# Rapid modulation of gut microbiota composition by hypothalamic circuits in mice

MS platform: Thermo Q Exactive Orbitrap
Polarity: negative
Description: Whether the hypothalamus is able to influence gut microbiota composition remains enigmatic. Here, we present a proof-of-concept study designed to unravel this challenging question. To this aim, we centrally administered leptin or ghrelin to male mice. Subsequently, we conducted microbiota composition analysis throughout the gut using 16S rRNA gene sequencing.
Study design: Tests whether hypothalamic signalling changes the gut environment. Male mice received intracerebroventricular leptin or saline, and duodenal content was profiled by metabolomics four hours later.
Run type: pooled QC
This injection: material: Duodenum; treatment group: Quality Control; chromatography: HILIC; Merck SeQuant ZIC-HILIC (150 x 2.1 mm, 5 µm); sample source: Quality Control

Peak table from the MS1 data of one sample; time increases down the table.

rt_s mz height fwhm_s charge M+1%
861 185.0131 3.1e4 39 - -
861 160.0414 3.0e4 26 - -
864 214.8805 2.2e5 38 - -
864 164.8371 1.7e5 38 - -
864 210.9321 7.7e4 51 - -
864 107.9951 5.9e4 61 - -
864 180.9006 5.6e4 58 - -
864 197.8905 4.0e4 26 - -
864 147.9641 3.9e4 45 - -
864 62.9853 3.9e4 55 - -
864 158.8477 3.7e4 45 - -
864 73.0296 3.3e4 80 - -
867 187.8618 6.5e5 42 - -
867 160.8431 5.5e5 45 - -
867 162.8402 4.9e5 42 - -
867 189.8588 4.7e5 39 - -
867 267.1459 1.4e5 13 - -
867 189.9324 1.1e5 135 - -
867 248.9604 1.1e5 55 - -
867 229.0057 8.3e4 13 - -
867 159.8797 6.0e4 32 - -
867 181.9386 5.0e4 26 - -
867 155.8753 4.0e4 58 - -
867 224.9999 3.3e4 48 - -
867 242.0523 3.2e4 51 - -
867 167.0472 2.6e4 23 - -
871 182.9976 1.2e5 87 - -
874 159.0674 4.4e4 238 - -
874 174.0418 3.1e4 39 - -
874 152.9971 2.3e4 32 - -
877 144.0314 1.1e5 45 - -
877 155.0474 1.0e5 74 - -
880 411.1304 5.2e5 16 - -
880 245.0544 3.9e5 29 - -
880 317.0104 1.5e5 16 - -
880 274.0695 1.4e5 13 - -
880 122.9866 8.8e4 22 - -
880 594.1959 8.3e4 16 - -
880 220.0329 7.0e4 22 - -
880 310.9319 6.7e4 77 - -
880 428.1208 6.5e4 19 - -
880 507.1177 6.4e4 10 - -
880 78.9586 6.0e4 26 - -
880 137.0468 3.6e4 45 - -
880 182.9233 2.6e4 29 - -
884 134.0188 3.6e5 32 - -
884 273.0200 3.0e5 26 - -
884 479.1178 1.1e5 22 - -
884 296.9816 9.9e4 48 - -
884 255.0097 5.8e4 23 - -
884 118.0240 4.8e4 90 - -
884 496.1075 3.2e4 16 - -
887 161.0466 5.4e5 23 - -
887 148.0449 4.5e5 23 - -
887 130.0885 3.9e5 19 - -
887 91.0276 3.7e5 42 - -
887 164.0726 3.5e5 26 - -
887 296.0516 3.1e5 29 - -
887 123.0627 3.1e5 29 - -
887 165.0415 2.1e5 16 - -
887 267.1460 2.1e5 13 - -
887 88.0412 2.0e5 19 - -
887 154.0587 1.5e5 23 - -
887 135.0197 8.7e4 29 - -
887 114.0573 8.4e4 22 - -
887 91.0196 7.1e4 145 - -
887 174.0997 6.2e4 29 - -
887 103.0048 5.6e4 68 - -
887 116.0729 5.1e4 26 - -
887 154.9998 4.7e4 58 - -
887 88.0045 3.8e4 29 - -
887 172.0988 2.8e4 26 - -
890 209.0673 3.8e5 23 1 10
890 101.0254 2.9e5 23 - -
890 218.0360 1.9e5 26 - -
890 239.0775 9.0e4 23 - -
890 280.0355 8.6e4 26 - -
890 248.0777 6.0e4 77 - -
890 224.0782 4.4e4 16 - -
890 306.0415 4.1e4 22 - -
890 286.0226 3.9e4 22 - -
890 183.0052 3.6e4 83 - -
893 207.0516 6.5e5 42 1 11
893 84.0097 4.2e4 74 - -
893 220.9626 3.8e4 55 - -
893 196.0552 3.6e4 29 - -
896 68.9958 3.8e5 39 - -
896 197.0675 1.1e5 26 - -
896 74.0249 9.6e4 23 - -
896 151.0623 7.0e4 77 - -
896 192.0344 5.9e4 71 - -
896 132.0679 4.9e4 45 - -
896 144.0465 4.7e4 32 - -
896 129.0329 4.3e4 71 - -
900 191.0205 7.3e4 45 - -
900 130.0634 6.0e4 61 - -
900 91.9908 5.4e4 39 - -
900 194.0829 5.0e4 354 - -
900 192.0676 3.4e4 48 - -
903 90.9812 4.7e5 61 - -
903 280.0261 3.1e5 19 - -
903 377.9938 2.3e5 13 - -
903 124.9852 1.5e5 26 - -
903 399.9761 1.1e5 13 - -
903 182.9807 9.1e4 48 - -
903 181.0377 6.4e4 42 - -
903 348.0141 6.2e4 29 - -
906 174.9383 7.0e5 13 - -
906 132.8691 5.3e5 90 - -
906 164.9485 4.8e5 26 - -
906 98.9568 4.8e5 13 - -
906 314.8770 2.9e5 13 - -
906 142.0520 2.4e5 13 - -
906 116.0367 2.3e5 42 - -
906 237.8883 2.2e5 13 - -
906 232.9320 1.9e5 26 1 17
906 336.8589 1.9e5 13 - -
906 158.0834 1.1e5 26 - -
906 218.9059 1.1e5 13 - -
906 196.8856 1.1e5 19 - -
906 232.8837 1.0e5 16 - -
906 229.9375 9.5e4 26 - -
906 238.8919 9.4e4 16 - -
906 187.0985 8.7e4 16 - -
906 173.0941 7.9e4 16 - -
906 112.9386 7.6e4 13 - -
906 284.8967 5.6e4 16 - -
906 199.1095 5.3e4 19 - -
906 243.0095 3.4e4 29 - -
909 187.9425 1.9e5 32 - -
909 88.9886 7.9e4 51 - -
909 249.9424 6.4e4 32 - -
909 267.9527 5.2e4 29 - -
909 216.9194 5.2e4 26 - -
909 301.8872 4.6e4 16 - -
909 126.0210 4.4e4 190 - -
909 180.9224 4.3e4 23 - -
909 188.9825 3.9e4 61 - -
912 181.9386 3.9e5 29 - -
912 159.9663 1.1e5 32 - -
912 186.9303 9.9e4 29 - -
912 118.0061 3.6e4 58 - -
916 248.9219 3.1e5 22 - -
916 175.0257 1.6e5 42 - -
916 286.1884 8.0e4 22 - -
916 139.0049 4.5e4 64 - -
916 69.0094 4.5e4 125 - -
916 144.9245 4.0e4 22 - -
916 156.9168 3.6e4 26 - -
916 163.0412 3.2e4 42 - -
919 154.9199 9.2e4 35 - -
919 229.0060 8.5e4 26 - -
919 254.9171 4.9e4 35 - -
922 134.8664 2.9e5 83 - -
922 83.0256 1.4e5 457 - -
922 90.9946 1.1e5 51 - -
922 118.9053 5.5e4 289 - -
925 157.9773 1.8e5 61 - -
925 400.2791 5.1e4 132 - -
925 73.0297 3.8e4 22 - -
925 468.3031 2.7e4 29 - -
928 113.0564 9.8e4 71 - -
932 258.1820 1.9e5 16 - -
932 315.2040 8.0e4 13 - -
932 134.0010 3.2e4 22 - -
932 232.9231 3.2e4 35 - -
935 121.0307 2.3e5 87 - -
935 125.0257 1.9e5 16 - -
935 144.0313 1.7e5 16 - -
935 136.0357 8.3e4 206 - -
935 174.0417 5.6e4 45 - -
935 181.0726 4.9e4 135 - -
935 248.0778 4.7e4 54 - -
938 91.0277 4.3e5 45 - -
938 182.9973 1.2e5 148 - -
938 161.8768 1.2e5 51 - -
938 164.9581 8.6e4 54 - -
938 162.9835 4.8e4 151 - -
938 143.8662 4.3e4 45 - -
938 265.9503 4.0e4 38 - -
938 190.8595 3.6e4 45 - -
938 203.0055 3.4e4 38 - -
941 68.9958 3.9e5 87 - -
941 164.8371 3.8e5 51 - -
941 90.9805 3.4e5 13 - -
941 216.8774 2.5e5 51 - -
941 91.0265 2.5e5 16 - -
941 191.8560 2.0e5 51 - -
941 159.8797 1.8e5 48 - -
941 185.8665 1.5e5 48 - -
941 241.8992 1.2e5 54 - -
941 130.9849 6.7e4 54 - -
941 236.0053 5.0e4 45 - -
941 212.8853 5.0e4 48 - -
941 177.0414 4.8e4 106 - -
941 132.9555 4.0e4 48 - -
941 224.9088 3.8e4 29 - -
941 235.9263 3.8e4 54 - -
941 188.9502 3.1e4 22 - -
944 170.8718 7.1e4 35 - -
944 122.8955 4.3e4 45 - -
944 172.8689 4.1e4 35 - -
944 84.9437 3.8e4 51 - -
944 213.9115 3.4e4 42 - -
948 253.1305 1.8e5 13 - -
948 182.9979 1.4e5 129 - -
948 229.0054 9.0e4 38 - -
948 180.9007 7.2e4 54 - -
948 166.8341 5.9e4 48 - -
948 192.9596 4.7e4 26 - -
948 270.9920 4.3e4 16 - -
948 146.9841 3.9e4 38 - -
948 210.9411 3.3e4 55 - -
948 141.0317 3.0e4 45 - -
948 191.0103 2.8e4 42 - -
951 226.9665 1.4e5 42 - -
951 209.9496 8.5e4 32 - -
951 141.8690 7.9e4 48 - -
951 294.9534 5.3e4 26 - -
951 186.8984 5.1e4 29 - -
951 453.3049 4.8e4 71 - -
951 126.9063 3.7e4 32 - -
951 127.0526 3.2e4 35 - -
951 325.2387 3.0e4 71 - -
954 214.8806 6.4e5 51 - -
954 136.8644 1.5e5 154 - -
954 175.9697 1.2e5 35 - -
954 197.9637 1.1e5 32 - -
954 197.8905 7.9e4 32 - -
954 248.9602 7.4e4 54 - -
954 345.2147 6.6e4 22 - -
954 243.9563 6.4e4 38 - -
954 148.9508 6.1e4 35 - -
954 254.0153 5.5e4 74 - -
954 104.9550 5.1e4 13 - -
954 401.2913 5.1e4 71 - -
954 326.9037 4.8e4 26 - -
954 144.0466 4.2e4 80 - -
954 297.1132 3.9e4 22 - -
954 163.8407 3.7e4 19 - -
954 178.0521 3.6e4 22 - -
954 165.9409 2.9e4 32 - -
954 182.9230 2.6e4 58 - -
957 174.0029 1.5e5 45 - -
957 180.9739 1.4e5 54 - -
957 182.9824 1.3e5 35 - -
957 208.9351 1.1e5 48 - -
957 207.9192 9.1e4 42 - -
957 90.9860 8.0e4 45 - -
957 236.9538 4.8e4 35 - -
957 188.9338 4.2e4 61 - -
960 235.9539 4.3e5 48 - -
960 258.1820 1.9e5 13 - -
960 130.9585 9.5e4 80 - -
960 173.0575 4.8e4 87 - -
960 192.0673 4.2e4 35 - -
964 91.0275 4.6e5 58 - -
964 135.9722 5.1e4 177 - -
964 152.9971 4.3e4 26 - -
964 217.9924 3.9e4 45 - -
967 88.9886 5.4e4 87 - -
967 62.9854 4.2e4 225 - -
967 73.9708 4.0e4 22 - -
967 299.0486 3.3e4 29 - -
970 239.0402 3.8e5 19 - -
970 222.0501 3.5e5 19 - -
970 318.1428 3.2e5 13 - -
970 231.0611 2.3e5 19 - -
970 340.1250 2.3e5 10 - -
970 162.0712 2.2e5 16 - -
970 248.0511 2.1e5 16 - -
970 190.0397 1.3e5 16 - -
970 212.0215 9.5e4 19 - -
970 155.0605 7.8e4 16 - -
970 162.0776 7.7e4 16 - -
970 199.0509 7.3e4 16 - -
970 253.9871 5.6e4 19 - -
970 274.0113 5.5e4 13 - -
970 269.0880 3.3e4 90 - -
970 165.0314 2.5e4 22 - -
973 221.0325 5.9e4 16 - -
973 88.0045 4.9e4 29 - -
976 153.0317 3.7e4 99 - -
976 229.9375 3.6e4 45 - -
980 181.9482 6.2e4 70 - -
983 160.8431 6.6e5 10 - -
983 304.2363 4.1e4 39 - -
983 98.0255 3.3e4 16 - -
983 213.1249 2.6e4 42 - -
989 219.1102 3.2e5 13 - -
989 131.0838 2.2e5 16 - -
989 251.1001 1.9e5 13 - -
989 236.1004 1.8e5 13 - -
989 533.1046 1.4e5 16 - -
989 258.0818 1.1e5 13 - -
989 185.0132 7.7e4 16 - -
989 246.1083 7.4e4 13 - -
989 84.9912 5.3e4 151 - -
989 262.9895 5.3e4 23 - -
989 116.9085 5.1e4 87 - -
993 241.0920 3.6e5 16 - -
993 90.9818 3.5e5 23 - -
996 172.9587 1.1e5 74 - -
999 142.0520 2.5e5 16 - -
999 102.0206 2.2e5 16 - -
999 116.0366 2.2e5 16 - -
999 165.0428 1.9e5 16 - -
999 187.1097 1.1e5 16 - -
999 181.0377 7.2e4 42 - -
999 140.0366 6.4e4 71 - -
999 174.0418 5.3e4 23 - -
999 185.0939 4.9e4 26 - -
999 192.0676 4.7e4 58 - -
999 173.0941 4.6e4 81 - -
999 295.2279 4.2e4 225 - -
999 141.0319 4.2e4 58 - -
999 239.0776 3.5e4 94 - -
999 243.0626 3.5e4 23 - -
999 140.0130 3.3e4 29 - -
999 178.0519 3.3e4 36 - -
999 311.2231 3.2e4 32 - -
999 666.1637 2.9e4 42 - -
1002 68.9954 3.5e5 19 - -
1002 255.1100 1.3e5 13 - -
1002 96.0100 6.9e4 55 - -
1002 243.0094 2.7e4 23 - -
1006 214.8805 5.2e5 13 - -
1006 91.0274 3.6e5 13 - -
1006 164.8371 2.5e5 16 - -
1006 216.8774 1.8e5 13 - -
1006 248.9220 1.5e5 19 - -
1006 182.9821 1.2e5 58 - -
1006 241.8992 1.1e5 13 - -
1006 375.2756 7.3e4 42 - -
1006 180.9007 6.2e4 16 - -
1006 117.0571 5.4e4 260 - -
1006 451.2694 2.7e4 26 - -
1009 91.0280 3.9e5 16 - -
1009 158.0582 1.6e5 74 - -
1009 225.0999 1.3e5 13 - -
1009 229.0053 8.5e4 23 - -
1009 158.8477 8.1e4 13 - -
1009 91.0214 8.0e4 26 - -
1009 84.0097 4.3e4 55 - -
1009 185.0575 3.3e4 68 - -
1012 217.9923 6.0e4 84 - -
1012 400.2791 4.0e4 74 - -
1012 73.0296 2.9e4 19 - -
1015 237.9504 6.4e4 61 - -
1019 235.9539 6.0e5 77 - -
1019 68.9958 3.5e5 23 - -
1019 145.0994 2.0e5 19 - -
1019 208.9351 1.5e5 77 - -
1019 153.1136 7.4e4 16 - -
1019 236.9536 7.1e4 55 - -
1019 313.9309 7.0e4 42 - -
1019 262.9894 6.3e4 26 - -
1019 115.0161 5.3e4 77 - -
1019 291.0284 5.2e4 13 - -
1022 91.0282 3.7e5 16 - -
1022 142.9829 6.3e4 184 - -
1025 177.0414 3.5e4 55 - -
1028 225.0998 1.4e5 13 - -
1028 236.0051 5.4e4 42 - -
1028 82.9466 5.0e4 196 - -
1028 137.0467 3.6e4 42 - -
1028 183.0559 2.7e4 71 - -
1031 255.1097 1.3e5 13 - -
1031 91.0166 1.1e5 55 - -
1031 164.9581 8.3e4 94 - -
1031 107.9951 7.5e4 447 - -
1031 224.0415 3.8e4 71 - -
1035 139.0049 3.5e4 61 - -
1035 208.0547 2.7e4 16 - -
1038 91.0275 4.4e5 45 - -
1038 210.9320 6.2e4 42 - -
1038 69.0094 3.7e4 94 - -
1041 137.0256 7.3e4 209 - -
1041 187.0985 6.4e4 123 - -
1041 159.0674 4.4e4 84 - -
1041 62.0015 1.9e4 23 - -
1048 68.9958 3.6e5 35 - -
1048 90.9805 3.6e5 26 - -
1048 104.9551 8.0e4 74 - -
1048 146.9842 7.9e4 16 - -
1048 403.3069 6.1e4 74 - -
1048 88.0045 5.0e4 45 - -
1048 204.9250 4.2e4 52 - -
1048 154.9294 3.8e4 32 - -
1048 181.0728 3.0e4 39 - -
1051 229.0061 7.8e4 244 - -
1051 159.9874 4.0e4 45 - -
1051 302.9420 3.2e4 29 - -
1051 154.9198 3.0e4 36 - -
1051 129.0322 2.8e4 23 - -
1054 180.9739 2.1e5 229 - -
1054 140.0366 5.6e4 109 - -
1054 151.0623 4.2e4 74 - -
1054 220.9624 3.4e4 55 - -
1054 157.8845 3.2e4 26 - -
